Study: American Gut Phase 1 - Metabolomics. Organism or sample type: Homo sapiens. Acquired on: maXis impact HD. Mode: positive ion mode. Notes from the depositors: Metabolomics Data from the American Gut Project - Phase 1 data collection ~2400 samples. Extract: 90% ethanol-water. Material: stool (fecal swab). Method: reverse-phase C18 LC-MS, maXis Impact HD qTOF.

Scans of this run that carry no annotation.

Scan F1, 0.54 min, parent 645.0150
236.014;24.2
298.993;100.0
302.895;31.8
359.116;24.2
365.099;25.7
369.044;42.4
390.095;33.3
419.832;34.9
434.996;33.3
478.126;40.9
512.114;25.7
514.926;25.7
518.147;27.3
524.880;51.5
530.609;36.3
553.084;62.1
611.222;30.3
614.804;25.7
643.091;42.4
645.010;80.3

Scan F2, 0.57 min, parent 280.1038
84.046;9.4
97.102;4.0
104.055;12.8
106.062;3.3
131.033;5.5
133.033;16.3
133.104;4.6
134.034;4.3
140.034;6.4
143.071;3.3
147.110;4.0
149.024;4.7
150.058;100.0
151.053;5.2
152.053;12.0
156.071;3.6
162.092;4.7
168.068;7.9
169.069;5.2
185.074;3.3
189.068;3.2
202.075;3.5
204.178;2.9
212.995;4.3
213.929;4.1
215.087;4.1
232.933;3.3
234.072;3.8
238.086;4.6
243.077;2.9
251.046;3.6
261.085;11.4
262.075;13.7
278.087;5.6
278.181;2.9
280.105;11.7

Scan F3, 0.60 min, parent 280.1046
84.044;11.0
85.027;6.5
102.053;5.9
104.054;22.1
110.055;5.5
122.063;4.7
130.048;10.3
133.029;25.6
134.037;6.1
134.066;3.9
135.036;9.9
146.061;3.9
149.025;4.7
150.058;100.0
151.061;4.3
152.058;8.5
170.068;8.9
175.981;5.1
190.113;7.1
197.127;4.9
199.023;6.3
205.086;4.1
206.106;3.7
210.144;3.9
211.986;5.9
213.919;6.3
216.072;4.9
217.071;3.9
231.098;3.9
233.101;6.3
234.084;4.7
235.137;4.3
260.067;5.7
262.079;12.4
262.106;4.7
273.918;6.1

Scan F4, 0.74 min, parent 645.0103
285.270;23.4
290.058;28.6
320.120;28.6
367.966;45.4
470.515;29.9
506.415;27.3
511.009;23.4
516.484;26.0
560.344;39.0
621.915;27.3
645.012;100.0

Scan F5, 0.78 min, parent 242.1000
107.087;3.8
149.108;4.7
151.126;4.6
153.051;7.1
154.013;5.5
155.972;4.4
171.067;3.3
172.956;8.4
177.065;4.0
181.972;3.1
189.854;4.9
205.133;5.5
208.095;4.6
224.088;5.5
226.094;4.7
242.102;100.0

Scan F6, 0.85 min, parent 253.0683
102.054;7.1
137.047;7.7
191.082;8.6
205.894;9.2
209.030;10.1
209.084;11.9
229.019;9.8
232.067;6.5
233.058;19.0
249.067;7.4
250.000;7.1
251.138;5.3
253.065;100.0

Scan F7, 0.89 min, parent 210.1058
77.059;11.8
78.062;4.9
87.044;39.4
88.043;4.1
89.061;28.1
103.038;56.5
103.073;33.0
104.040;9.7
107.072;10.9
108.078;14.4
121.049;9.3
133.086;3.9
147.064;5.2
163.097;100.0
164.101;11.8
191.091;16.7
192.050;3.5
192.083;8.9
193.088;5.4
194.025;4.1
195.124;5.4

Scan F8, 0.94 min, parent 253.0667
85.084;11.0
87.040;4.9
129.073;7.8
140.031;8.4
146.085;6.9
155.006;5.8
157.122;6.4
159.971;6.4
161.043;6.4
191.079;5.8
200.955;10.7
228.023;7.2
231.933;5.8
234.947;8.4
248.907;6.1
253.064;100.0

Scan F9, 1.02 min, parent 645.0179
252.935;23.8
348.774;21.8
361.841;12.2
406.027;19.0
452.796;15.0
477.992;11.6
509.820;10.9
558.019;15.0
558.811;16.3
560.761;15.0
569.402;13.6
602.016;23.1
603.026;13.6
609.115;10.9
612.171;12.9
619.986;11.6
641.518;46.9
643.057;12.9
645.009;100.0

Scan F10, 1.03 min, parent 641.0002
125.981;23.3
193.020;24.4
257.080;27.9
274.929;24.4
292.912;18.6
296.151;25.6
373.965;31.4
379.112;32.6
430.827;26.7
448.431;20.9
468.698;27.9
474.927;23.3
525.489;26.7
597.810;24.4
602.034;60.4
622.045;67.4
640.998;100.0

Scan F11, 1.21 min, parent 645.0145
253.943;16.4
316.997;21.9
408.325;18.7
413.975;23.4
454.989;21.9
481.045;31.3
483.959;14.1
490.165;24.2
498.894;15.6
523.125;24.2
542.716;16.4
558.691;21.1
568.289;14.1
582.008;17.2
603.966;12.5
604.181;18.7
623.023;25.8
623.846;20.3
626.739;14.8
641.512;58.6
645.018;100.0

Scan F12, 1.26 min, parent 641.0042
267.935;37.3
284.109;47.8
289.347;53.7
307.147;32.8
372.741;47.8
393.975;43.3
410.393;55.2
454.385;28.4
513.958;26.9
537.108;49.2
638.402;29.9
641.003;100.0

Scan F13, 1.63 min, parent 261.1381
84.046;17.2
86.096;93.8
87.103;15.2
130.046;19.3
132.103;100.0
133.106;18.6
171.103;17.9
184.956;14.5
187.068;17.2
192.994;17.2
198.110;47.6
205.006;31.7
214.903;11.0
217.108;17.2
232.066;15.9
233.960;23.4
244.113;37.9
245.147;12.4
252.970;20.7

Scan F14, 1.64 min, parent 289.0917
179.018;7.6
219.896;7.6
228.204;12.0
231.080;12.0
246.841;11.4
248.891;7.9
265.915;7.3
273.791;6.6
275.341;5.1
285.034;10.1
289.089;100.0

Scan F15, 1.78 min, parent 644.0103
93.068;4.7
145.100;6.8
182.972;6.0
246.918;4.1
299.062;5.1
303.136;3.7
320.844;4.1
332.924;3.3
333.079;3.1
353.987;3.9
377.150;8.8
394.944;6.8
404.940;3.5
412.954;4.5
433.866;8.4
446.814;3.3
476.765;4.1
502.052;4.3
517.012;5.1
542.019;4.7
545.788;4.1
552.560;4.1
595.694;5.3
602.017;15.8
602.402;4.7
603.019;6.2
604.033;3.5
606.088;4.5
611.268;4.7
626.678;3.5
627.601;4.9
641.013;23.5
644.011;100.0

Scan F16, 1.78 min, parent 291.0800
133.015;2.4
136.077;2.9
143.001;2.2
158.980;1.7
177.040;2.5
177.081;2.2
178.019;1.8
181.038;2.1
191.056;2.1
195.052;3.9
195.118;2.1
197.011;2.6
201.012;3.4
203.059;2.3
207.054;1.9
211.079;3.1
231.083;10.9
244.054;3.2
249.045;2.5
255.249;4.0
268.883;2.1
273.118;3.1
289.088;100.0
291.081;25.2

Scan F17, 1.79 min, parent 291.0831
85.076;1.2
133.017;1.4
134.104;1.3
140.069;1.2
145.022;1.4
165.060;2.3
166.050;1.4
168.996;1.3
175.960;1.1
178.994;1.2
207.051;1.5
208.095;1.0
216.107;1.2
221.069;4.2
231.085;6.4
232.092;1.3
249.034;1.2
256.998;1.5
263.095;1.6
271.107;1.4
288.696;1.5
288.987;1.6
289.090;100.0
291.084;40.0

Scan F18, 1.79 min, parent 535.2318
131.006;5.9
131.081;5.0
193.016;4.4
218.029;3.6
229.110;8.2
253.099;5.5
261.131;23.7
297.091;100.0
298.095;24.1
299.094;4.2
301.140;3.6
301.778;4.0
308.148;3.1
317.030;6.5
371.060;5.7
388.105;3.4
408.018;5.4
410.056;6.7
442.695;3.4
471.962;3.8
485.076;4.6
490.407;4.2
492.261;5.4
494.010;5.9
495.847;4.0
516.137;3.4
533.222;3.3

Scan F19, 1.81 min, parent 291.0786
84.081;1.8
88.951;1.2
95.084;1.2
116.960;1.2
145.014;2.1
147.105;1.0
151.031;1.7
163.029;3.5
164.987;1.9
165.067;1.1
169.039;1.2
177.054;2.0
195.053;1.3
205.035;2.1
221.069;2.7
225.097;1.0
231.024;1.3
231.083;4.9
232.085;1.5
249.084;1.5
263.081;1.1
272.119;1.3
289.091;100.0

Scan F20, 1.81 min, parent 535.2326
121.102;5.8
132.064;8.0
136.071;6.3
241.038;7.8
254.943;4.4
261.131;32.0
279.072;8.7
280.009;6.6
283.114;7.0
293.110;6.3
297.024;8.3
297.093;100.0
298.093;20.9
306.972;7.3
308.091;6.3
349.933;5.3
352.233;8.7
385.661;6.3
394.807;6.8
422.118;7.3
425.767;4.4
470.134;4.1
472.997;8.0
496.992;4.1
510.928;6.1
516.698;4.1
522.157;7.0

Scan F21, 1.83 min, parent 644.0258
248.059;56.2
268.976;36.8
281.184;52.6
308.061;52.6
321.035;33.3
328.717;50.9
335.012;38.6
336.951;36.8
401.834;33.3
407.097;33.3
429.205;43.9
452.046;42.1
469.758;40.4
471.077;49.1
504.840;31.6
509.955;29.8
524.699;38.6
531.861;49.1
535.947;52.6
536.638;31.6
540.834;35.1
541.997;40.4
550.086;33.3
562.008;42.1
571.276;47.4
577.893;29.8
602.018;100.0
618.958;29.8
622.023;40.4
641.012;70.2
642.169;57.9

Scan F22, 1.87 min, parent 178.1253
81.070;13.0
91.052;20.0
95.087;5.4
106.994;3.8
108.959;6.3
119.047;6.5
120.051;4.3
153.958;4.7
162.097;7.0
178.123;100.0

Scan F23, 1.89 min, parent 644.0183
125.991;4.4
130.058;5.0
152.078;3.3
226.981;3.9
232.919;5.8
244.929;5.0
268.990;3.4
297.983;3.1
298.098;3.7
327.893;3.0
330.984;2.7
334.011;2.8
339.811;3.4
401.138;4.4
432.797;3.6
443.014;7.5
464.939;2.7
473.879;3.1
520.563;4.7
541.972;5.1
543.171;3.9
572.255;3.3
579.147;4.1
587.035;2.8
592.018;3.9
602.009;10.3
602.054;3.7
602.945;2.7
604.976;3.6
623.041;3.0
641.016;8.6
641.341;2.5
641.507;5.6
644.014;100.0

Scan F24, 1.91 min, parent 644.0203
126.093;5.6
212.083;2.5
319.057;2.5
323.906;2.6
325.975;3.4
338.177;3.1
367.958;3.4
387.113;4.0
387.164;3.7
389.138;7.5
415.962;2.6
419.001;2.5
450.988;3.9
478.048;3.6
515.023;2.6
518.026;3.7
522.005;3.9
524.846;2.8
526.863;3.9
584.088;2.5
598.893;4.0
602.021;7.9
616.927;2.6
617.962;2.6
621.990;4.0
623.047;3.0
627.169;3.3
640.997;15.1
641.483;3.1
644.012;100.0

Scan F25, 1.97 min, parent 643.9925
159.114;75.5
182.968;51.0
246.924;77.5
249.978;42.9
264.962;51.0
268.053;38.8
315.058;51.0
322.080;40.8
373.091;42.9
375.962;57.2
385.001;53.0
410.885;49.0
413.108;40.8
465.982;34.7
482.209;36.7
484.153;63.3
485.190;63.3
490.075;40.8
502.761;38.8
513.151;38.8
514.752;42.9
531.140;40.8
538.803;40.8
539.047;36.7
582.009;32.6
587.142;100.0
597.999;51.0
599.026;65.3
602.031;85.7
641.000;85.7
641.762;47.0
642.182;47.0

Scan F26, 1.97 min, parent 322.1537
130.066;5.9
135.073;5.3
152.141;7.4
159.083;5.3
164.072;7.4
166.941;5.3
171.141;6.8
182.077;7.1
183.064;8.6
196.117;6.2
206.942;9.4
210.128;4.7
215.092;13.0
219.122;8.3
235.131;7.4
242.161;5.3
248.123;6.5
260.096;5.3
261.126;6.8
274.013;8.9
274.849;5.3
280.174;5.3
283.038;6.8
284.134;6.2
303.144;100.0
304.137;23.9
304.165;10.0

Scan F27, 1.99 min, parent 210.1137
96.046;14.2
120.077;7.5
125.068;8.1
147.096;7.8
172.068;11.1
175.095;5.0
176.103;4.4
178.038;5.0
186.926;5.8
193.095;4.7
195.108;8.1
203.031;5.3
210.113;100.0

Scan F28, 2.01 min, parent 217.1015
111.026;6.2
115.051;4.8
129.974;5.3
130.058;8.4
135.001;10.1
142.066;7.8
143.077;12.3
144.081;65.8
147.985;7.3
168.079;7.8
174.948;9.2
175.037;7.8
183.011;5.6
191.108;6.7
194.948;8.4
202.028;5.6
213.872;5.6
215.085;6.2
217.105;100.0

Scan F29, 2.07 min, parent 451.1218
113.022;5.0
114.099;3.5
131.008;7.9
167.023;5.2
176.067;4.6
176.920;4.4
181.052;4.4
186.078;4.8
195.056;7.1
206.058;3.7
225.062;3.7
227.004;4.4
254.063;3.7
256.096;4.8
266.093;7.1
280.912;3.9
305.101;7.7
308.138;4.6
331.174;5.2
333.182;4.6
341.810;4.2
370.091;3.7
371.167;3.9
403.056;4.2
405.140;5.4
408.214;3.5
433.370;3.5
435.201;5.0
440.879;6.6
448.961;4.2
449.196;12.5
451.122;100.0

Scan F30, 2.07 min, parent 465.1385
95.048;10.7
162.075;10.3
187.104;11.0
213.038;7.6
221.021;10.7
225.010;7.6
228.914;7.6
248.968;6.2
249.162;8.6
255.038;6.2
263.101;8.6
268.114;7.2
269.128;6.2
280.049;7.2
282.116;13.4
283.083;10.7
283.112;7.6
305.166;10.7
307.136;7.6
343.054;7.9
347.173;5.5
349.069;8.6
358.149;11.7
383.115;6.2
383.268;11.7
428.991;8.6
448.848;6.2
463.106;5.8
465.140;100.0

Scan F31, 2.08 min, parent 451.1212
108.097;5.4
109.005;6.6
131.973;4.1
137.063;3.6
138.094;4.3
159.112;3.1
168.011;3.6
191.122;4.3
214.036;5.2
215.137;3.1
220.071;3.9
223.078;5.0
233.015;3.2
239.094;3.8
243.120;3.2
258.069;4.8
287.161;4.1
288.111;4.5
291.172;4.3
304.156;3.1
306.021;3.4
331.087;6.6
331.168;10.6
332.148;3.8
333.071;3.6
335.143;5.2
337.102;5.4
362.388;5.7
371.159;3.8
372.153;5.0
372.880;3.9
373.193;3.9
393.001;4.5
396.020;7.2
421.127;4.1
451.121;100.0

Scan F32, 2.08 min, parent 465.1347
81.071;5.0
133.063;4.4
189.090;4.4
195.067;5.2
199.092;3.2
202.040;5.3
216.133;8.8
224.092;4.2
239.080;12.4
239.893;3.4
242.959;3.8
259.015;8.8
266.032;6.3
273.125;6.3
278.872;5.7
283.176;3.8
285.178;3.6
287.154;4.0
299.866;4.0
325.824;4.2
331.175;5.2
343.016;5.9
365.214;5.3
371.168;3.8
374.994;5.0
381.981;4.6
387.069;3.8
389.021;6.1
409.891;3.4
411.122;3.8
415.157;3.6
462.236;3.4
465.139;100.0

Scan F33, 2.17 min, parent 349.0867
90.066;3.2
120.083;3.2
124.991;2.7
130.891;2.0
131.021;3.4
143.001;3.3
177.039;3.0
178.047;3.7
189.043;7.5
189.101;2.6
194.092;3.6
195.058;5.9
203.060;5.6
207.055;7.7
220.957;2.0
221.071;17.5
227.134;2.3
237.068;3.6
247.935;2.6
251.085;2.1
263.059;2.0
265.060;3.7
282.147;2.6
285.116;2.6
288.123;3.2
290.123;3.2
291.079;10.0
292.078;2.5
294.136;2.1
309.010;3.6
312.109;3.5
313.121;2.1
319.086;3.8
327.040;2.7
329.188;3.8
349.085;100.0

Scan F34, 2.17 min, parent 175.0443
112.979;2.5
114.975;4.7
120.028;3.7
122.038;3.0
126.045;10.7
127.014;3.5
131.073;2.6
133.033;18.8
146.022;3.1
146.040;19.8
147.048;4.2
151.031;6.0
151.931;2.1
155.046;23.0
162.053;1.9
175.045;100.0

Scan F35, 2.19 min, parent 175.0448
111.020;6.5
112.982;5.1
120.024;5.9
126.043;7.4
132.980;4.9
146.040;17.7
151.937;9.3
155.047;25.1
158.002;8.0
159.079;7.0
175.043;100.0

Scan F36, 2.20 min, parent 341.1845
84.080;4.5
103.073;6.0
109.083;10.3
113.052;4.3
130.066;6.0
133.091;7.8
151.043;6.5
160.076;7.0
163.002;8.8
163.093;6.8
170.060;6.0
172.075;5.3
174.088;5.5
181.168;9.0
184.078;8.5
192.101;6.3
196.104;6.3
212.107;7.0
216.069;5.3
225.159;6.5
241.159;4.5
250.116;5.3
262.106;4.8
266.082;4.5
267.105;6.0
273.135;6.5
295.071;6.0
304.863;6.3
311.107;5.0
319.008;6.0
321.040;7.3
321.143;7.8
325.196;7.0
333.902;4.8
339.200;5.5
341.183;100.0

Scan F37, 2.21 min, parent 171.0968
80.048;5.9
80.063;7.0
83.064;5.4
112.077;3.7
117.056;4.7
120.082;9.3
125.963;3.6
126.095;6.8
130.061;4.1
148.021;9.9
149.936;2.8
150.012;4.1
153.084;3.9
155.972;4.6
160.075;6.3
171.097;100.0

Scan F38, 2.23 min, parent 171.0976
83.047;3.7
97.067;3.2
98.097;2.6
122.016;2.7
122.074;2.3
125.098;3.4
126.092;6.4
127.094;3.6
130.073;3.4
131.072;2.6
131.934;3.3
136.075;6.4
142.076;2.6
143.973;3.7
146.062;4.6
150.016;2.4
171.096;100.0

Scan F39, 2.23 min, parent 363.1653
169.020;5.4
180.094;6.5
185.124;5.4
188.090;4.7
195.118;7.8
196.138;6.2
203.073;7.0
236.044;5.4
245.023;4.4
263.080;7.8
263.152;12.4
270.024;6.2
274.104;6.7
282.893;6.7
287.100;4.9
287.133;6.2
290.047;4.4
297.176;5.2
302.860;4.1
308.125;5.2
309.910;6.5
323.026;7.0
330.136;5.2
336.954;6.5
339.212;6.5
344.069;6.5
347.172;23.6
361.142;15.3
361.192;9.3
363.162;100.0

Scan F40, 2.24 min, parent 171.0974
80.049;13.9
84.961;6.8
95.051;7.8
96.081;8.1
102.969;6.1
124.075;4.2
125.968;9.3
130.064;7.1
132.005;5.6
148.020;6.8
160.079;16.4
171.097;100.0
